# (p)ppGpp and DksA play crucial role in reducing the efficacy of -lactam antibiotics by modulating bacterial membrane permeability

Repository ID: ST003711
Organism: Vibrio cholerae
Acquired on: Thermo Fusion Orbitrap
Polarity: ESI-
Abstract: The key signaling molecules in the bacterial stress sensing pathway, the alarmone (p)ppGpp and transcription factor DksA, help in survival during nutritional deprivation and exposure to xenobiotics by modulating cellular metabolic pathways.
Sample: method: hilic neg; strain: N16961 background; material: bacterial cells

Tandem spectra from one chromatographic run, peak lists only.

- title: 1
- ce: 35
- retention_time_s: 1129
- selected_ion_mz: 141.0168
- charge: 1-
# ProductMz	abundance
59.014	100
$$$$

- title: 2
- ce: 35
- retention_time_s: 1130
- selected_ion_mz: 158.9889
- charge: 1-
# ProductMz	abundance
59.014	100
60.017	3
61.018	5
$$$$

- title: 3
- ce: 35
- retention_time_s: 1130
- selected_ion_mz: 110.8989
# ProductMz	abundance
65.753	100
$$$$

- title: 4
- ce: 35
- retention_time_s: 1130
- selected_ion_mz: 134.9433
# ProductMz	abundance
53.103	77
59.013	100
99.925	100
108.472	71
127.810	83
$$$$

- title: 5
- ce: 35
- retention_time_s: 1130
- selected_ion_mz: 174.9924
# ProductMz	abundance
59.013	100
84.947	17
93.016	16
122.875	20
$$$$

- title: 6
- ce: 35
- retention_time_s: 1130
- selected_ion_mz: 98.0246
# ProductMz	abundance
51.973	100
70.019	89
70.043	82
76.957	79
$$$$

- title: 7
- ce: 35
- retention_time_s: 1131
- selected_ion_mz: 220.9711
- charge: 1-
# ProductMz	abundance
50.986	57
59.013	78
81.023	75
149.977	74
149.990	89
150.002	100
150.009	86
166.983	70
187.217	63
$$$$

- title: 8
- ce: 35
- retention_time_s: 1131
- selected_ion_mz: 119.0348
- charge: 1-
# ProductMz	abundance
59.014	100
$$$$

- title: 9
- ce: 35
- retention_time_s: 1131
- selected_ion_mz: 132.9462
# ProductMz	abundance
59.013	100
75.943	17
80.370	19
83.887	18
107.658	18
109.581	17
$$$$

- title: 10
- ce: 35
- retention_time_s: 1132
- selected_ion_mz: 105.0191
# ProductMz	abundance
59.014	100
$$$$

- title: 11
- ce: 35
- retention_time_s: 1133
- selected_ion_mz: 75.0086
# ProductMz	abundance
52.531	31
57.328	30
62.351	28
75.008	100
$$$$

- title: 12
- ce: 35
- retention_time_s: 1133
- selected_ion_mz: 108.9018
# ProductMz	abundance
50.281	91
55.159	95
69.138	100
$$$$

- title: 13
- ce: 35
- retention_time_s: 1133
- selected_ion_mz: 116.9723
# ProductMz	abundance
58.893	33
59.013	100
75.070	26
99.925	43
104.021	28
108.844	26
$$$$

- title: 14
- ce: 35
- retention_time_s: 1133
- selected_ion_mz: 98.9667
# ProductMz	abundance
51.111	29
54.138	28
55.877	31
59.013	40
60.993	100
88.159	30
$$$$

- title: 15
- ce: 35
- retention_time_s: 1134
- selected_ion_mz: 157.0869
# ProductMz	abundance
59.014	100
$$$$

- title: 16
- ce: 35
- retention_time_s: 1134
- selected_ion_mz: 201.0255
# ProductMz	abundance
55.095	11
59.014	100
63.284	11
85.267	12
85.636	11
97.059	12
117.935	11
119.320	11
122.481	12
$$$$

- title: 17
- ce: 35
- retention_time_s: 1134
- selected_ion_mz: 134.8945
# ProductMz	abundance
59.013	33
99.925	19
123.121	18
134.894	100
$$$$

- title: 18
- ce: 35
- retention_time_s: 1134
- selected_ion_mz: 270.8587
# ProductMz	abundance
59.013	100
74.971	90
92.069	72
116.902	88
161.100	79
179.018	80
193.800	91
242.900	86
$$$$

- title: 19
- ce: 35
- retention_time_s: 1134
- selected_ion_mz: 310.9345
# ProductMz	abundance
59.013	100
134.046	35
149.983	46
150.002	40
164.905	36
204.013	38
$$$$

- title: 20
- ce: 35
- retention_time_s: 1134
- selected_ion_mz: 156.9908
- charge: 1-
# ProductMz	abundance
59.014	100
$$$$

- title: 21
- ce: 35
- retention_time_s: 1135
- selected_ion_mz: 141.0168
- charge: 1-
# ProductMz	abundance
59.014	100
$$$$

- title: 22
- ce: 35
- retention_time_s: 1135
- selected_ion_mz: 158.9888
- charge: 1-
# ProductMz	abundance
59.014	100
61.018	5
$$$$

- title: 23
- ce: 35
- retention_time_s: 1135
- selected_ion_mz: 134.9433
# ProductMz	abundance
59.013	100
72.100	32
75.908	32
111.006	33
$$$$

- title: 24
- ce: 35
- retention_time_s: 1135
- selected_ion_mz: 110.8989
# ProductMz	abundance
53.317	90
57.946	96
70.705	94
96.994	100
105.606	91
$$$$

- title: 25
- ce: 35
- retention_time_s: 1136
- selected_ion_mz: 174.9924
# ProductMz	abundance
59.014	100
60.976	18
70.928	16
72.050	20
72.885	21
113.034	16
144.974	18
$$$$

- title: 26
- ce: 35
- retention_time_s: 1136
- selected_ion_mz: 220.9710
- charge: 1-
# ProductMz	abundance
51.266	56
52.264	55
59.013	100
69.564	64
93.371	57
137.691	65
138.656	65
166.983	71
$$$$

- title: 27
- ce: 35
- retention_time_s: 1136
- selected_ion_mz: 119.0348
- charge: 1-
# ProductMz	abundance
59.014	100
$$$$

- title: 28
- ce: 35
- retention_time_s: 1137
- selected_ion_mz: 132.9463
# ProductMz	abundance
50.703	17
53.726	18
57.842	17
59.014	100
62.319	18
70.429	21
72.045	16
107.272	16
120.805	17
$$$$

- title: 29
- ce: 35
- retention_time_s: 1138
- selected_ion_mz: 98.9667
# ProductMz	abundance
59.013	28
60.993	100
83.043	22
83.958	18
$$$$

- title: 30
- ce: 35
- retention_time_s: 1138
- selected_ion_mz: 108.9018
# ProductMz	abundance
50.104	83
57.709	85
57.937	78
60.354	93
62.173	85
68.008	97
72.547	88
72.576	95
79.770	100
81.078	97
87.831	90
$$$$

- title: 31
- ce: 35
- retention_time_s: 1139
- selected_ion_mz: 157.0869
# ProductMz	abundance
59.014	100
$$$$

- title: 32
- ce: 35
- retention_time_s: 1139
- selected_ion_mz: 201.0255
# ProductMz	abundance
59.014	100
60.958	16
92.086	16
93.063	21
102.122	16
115.022	13
193.067	16
$$$$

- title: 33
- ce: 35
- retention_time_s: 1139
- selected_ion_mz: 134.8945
# ProductMz	abundance
59.013	79
88.089	33
98.919	30
99.925	59
134.894	100
$$$$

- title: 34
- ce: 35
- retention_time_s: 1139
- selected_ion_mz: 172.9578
# ProductMz	abundance
56.027	34
61.381	31
63.005	32
69.512	38
80.304	41
81.476	33
87.623	36
124.198	31
154.947	100
169.659	34
$$$$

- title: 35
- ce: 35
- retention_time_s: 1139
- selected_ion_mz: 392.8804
# ProductMz	abundance
59.014	100
92.129	24
127.986	26
156.990	33
208.203	22
288.063	25
376.274	21
$$$$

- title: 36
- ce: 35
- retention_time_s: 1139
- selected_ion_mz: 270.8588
# ProductMz	abundance
110.112	92
161.081	82
176.029	100
263.975	94
$$$$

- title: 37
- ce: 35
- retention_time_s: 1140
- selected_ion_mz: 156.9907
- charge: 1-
# ProductMz	abundance
59.014	100
$$$$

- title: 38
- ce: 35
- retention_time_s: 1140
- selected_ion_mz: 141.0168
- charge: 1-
# ProductMz	abundance
59.014	100
$$$$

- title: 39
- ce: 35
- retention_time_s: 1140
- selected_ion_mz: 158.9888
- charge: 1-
# ProductMz	abundance
59.014	100
61.018	6
$$$$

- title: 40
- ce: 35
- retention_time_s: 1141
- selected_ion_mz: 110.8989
# ProductMz	abundance
51.351	100
51.352	86
72.736	88
86.167	89
89.968	89
105.335	78
$$$$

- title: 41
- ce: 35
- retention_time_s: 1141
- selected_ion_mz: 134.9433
# ProductMz	abundance
59.013	100
73.089	38
99.925	70
$$$$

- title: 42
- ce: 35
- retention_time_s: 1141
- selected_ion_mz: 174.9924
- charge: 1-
# ProductMz	abundance
50.628	18
54.274	18
57.348	20
59.014	100
64.582	19
67.920	18
87.213	19
104.796	18
139.125	19
140.413	21
144.451	21
167.777	19
$$$$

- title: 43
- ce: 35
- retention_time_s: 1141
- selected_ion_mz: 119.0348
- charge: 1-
# ProductMz	abundance
59.014	100
$$$$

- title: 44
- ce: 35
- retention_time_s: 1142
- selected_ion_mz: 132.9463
# ProductMz	abundance
58.172	23
59.014	100
69.440	18
84.303	21
99.117	21
108.326	22
115.943	21
$$$$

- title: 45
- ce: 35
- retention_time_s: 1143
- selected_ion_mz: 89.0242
# ProductMz	abundance
51.028	54
59.013	78
72.021	55
89.024	100
$$$$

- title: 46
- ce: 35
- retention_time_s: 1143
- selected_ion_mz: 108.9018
# ProductMz	abundance
52.112	89
57.072	93
59.798	100
65.622	89
66.717	95
67.030	88
69.107	92
72.946	100
88.236	92
$$$$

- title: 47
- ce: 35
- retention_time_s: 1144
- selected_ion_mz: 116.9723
# ProductMz	abundance
59.013	100
73.029	44
75.008	30
78.132	28
80.308	28
87.718	31
88.502	28
$$$$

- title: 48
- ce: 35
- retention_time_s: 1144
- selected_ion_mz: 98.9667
# ProductMz	abundance
53.174	27
53.922	24
59.014	34
60.467	27
60.993	100
63.178	33
68.532	29
70.679	31
72.438	28
79.664	29
96.177	29
$$$$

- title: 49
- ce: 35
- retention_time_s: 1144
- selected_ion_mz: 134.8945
# ProductMz	abundance
59.013	24
63.061	19
68.063	23
72.076	22
99.925	29
107.036	24
134.894	100
$$$$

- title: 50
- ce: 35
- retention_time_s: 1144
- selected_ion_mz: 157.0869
# ProductMz	abundance
59.014	100
$$$$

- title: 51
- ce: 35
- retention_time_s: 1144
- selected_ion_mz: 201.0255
# ProductMz	abundance
51.394	14
53.473	14
53.508	14
55.594	16
59.014	100
59.665	14
65.492	14
77.137	13
111.600	13
129.201	13
168.407	13
$$$$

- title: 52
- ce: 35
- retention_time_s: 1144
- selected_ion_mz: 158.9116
# ProductMz	abundance
59.014	100
60.017	5
61.018	5
$$$$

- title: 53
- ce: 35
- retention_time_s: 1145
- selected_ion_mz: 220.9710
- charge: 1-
# ProductMz	abundance
59.013	100
59.952	58
69.031	48
159.985	61
166.983	63
215.157	64
$$$$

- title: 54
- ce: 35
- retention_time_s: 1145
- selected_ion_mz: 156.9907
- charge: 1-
# ProductMz	abundance
59.014	100
$$$$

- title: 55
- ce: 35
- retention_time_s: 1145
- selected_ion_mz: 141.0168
# ProductMz	abundance
59.014	100
$$$$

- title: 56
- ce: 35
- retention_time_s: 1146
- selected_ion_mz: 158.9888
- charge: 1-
# ProductMz	abundance
59.014	100
61.018	5
$$$$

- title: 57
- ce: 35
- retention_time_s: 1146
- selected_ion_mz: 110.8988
# ProductMz	abundance
53.461	78
60.107	91
61.806	79
64.287	86
65.260	79
68.000	69
68.261	69
69.543	75
75.942	78
77.687	71
80.286	100
80.351	85
84.507	80
$$$$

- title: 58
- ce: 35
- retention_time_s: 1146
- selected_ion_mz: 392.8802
# ProductMz	abundance
59.013	100
77.911	26
82.102	25
336.973	24
$$$$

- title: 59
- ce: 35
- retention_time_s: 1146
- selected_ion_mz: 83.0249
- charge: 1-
# ProductMz	abundance
65.692	53
83.024	100
$$$$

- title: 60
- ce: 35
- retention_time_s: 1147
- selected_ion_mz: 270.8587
# ProductMz	abundance
55.959	58
59.013	100
84.961	58
122.018	64
149.988	80
150.002	100
236.296	69
$$$$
